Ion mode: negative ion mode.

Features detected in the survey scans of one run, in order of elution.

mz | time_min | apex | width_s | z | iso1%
603.113 | 5.51 | 3.7e1 | 11 | - | -
718.184 | 5.51 | 2.9e1 | 10 | - | -
852.336 | 5.51 | 2.6e1 | 8 | - | -
115.923 | 5.51 | 1.7e1 | 14 | - | -
645.199 | 5.53 | 4.9e1 | 7 | - | -
812.290 | 5.53 | 3.8e1 | 5 | - | -
116.929 | 5.53 | 3.6e1 | 19 | - | -
796.293 | 5.53 | 3.3e1 | 10 | - | -
470.194 | 5.53 | 2.5e1 | 9 | - | -
143.899 | 5.53 | 2.3e1 | 7 | - | -
683.212 | 5.54 | 4.6e1 | 7 | - | -
774.173 | 5.54 | 3.0e1 | 12 | - | -
607.256 | 5.54 | 2.9e1 | 7 | - | -
146.899 | 5.54 | 2.8e1 | 23 | - | -
682.236 | 5.56 | 2.7e1 | 8 | - | -
747.176 | 5.56 | 2.4e1 | 6 | - | -
1281.526 | 5.56 | 1.9e1 | 8 | - | -
1098.402 | 5.58 | 2.5e1 | 5 | - | -
468.205 | 5.58 | 2.4e1 | 9 | - | -
1133.413 | 5.58 | 2.4e1 | 15 | - | -
140.901 | 5.58 | 1.9e1 | 16 | - | -
681.251 | 5.60 | 5.2e1 | 7 | - | -
795.155 | 5.60 | 1.8e1 | 9 | - | -
703.177 | 5.61 | 4.3e1 | 7 | - | -
158.894 | 5.61 | 3.2e1 | 23 | - | -
789.118 | 5.61 | 2.2e1 | 12 | - | -
938.347 | 5.63 | 5.5e1 | 7 | - | -
606.262 | 5.63 | 4.4e1 | 9 | - | -
526.185 | 5.63 | 3.1e1 | 9 | - | -
116.928 | 5.63 | 3.1e1 | 5 | - | -
1002.346 | 5.63 | 1.8e1 | 9 | - | -
826.295 | 5.65 | 4.3e1 | 8 | - | -
164.896 | 5.65 | 4.1e1 | 46 | - | -
161.894 | 5.65 | 3.8e1 | 49 | - | -
248.940 | 5.65 | 1.9e1 | 5 | - | -
1114.404 | 5.70 | 5.9e1 | 5 | - | -
805.132 | 5.70 | 5.8e1 | 6 | - | -
569.242 | 5.70 | 5.3e1 | 7 | - | -
637.272 | 5.70 | 3.7e1 | 6 | - | -
577.325 | 5.70 | 3.6e1 | 14 | - | -
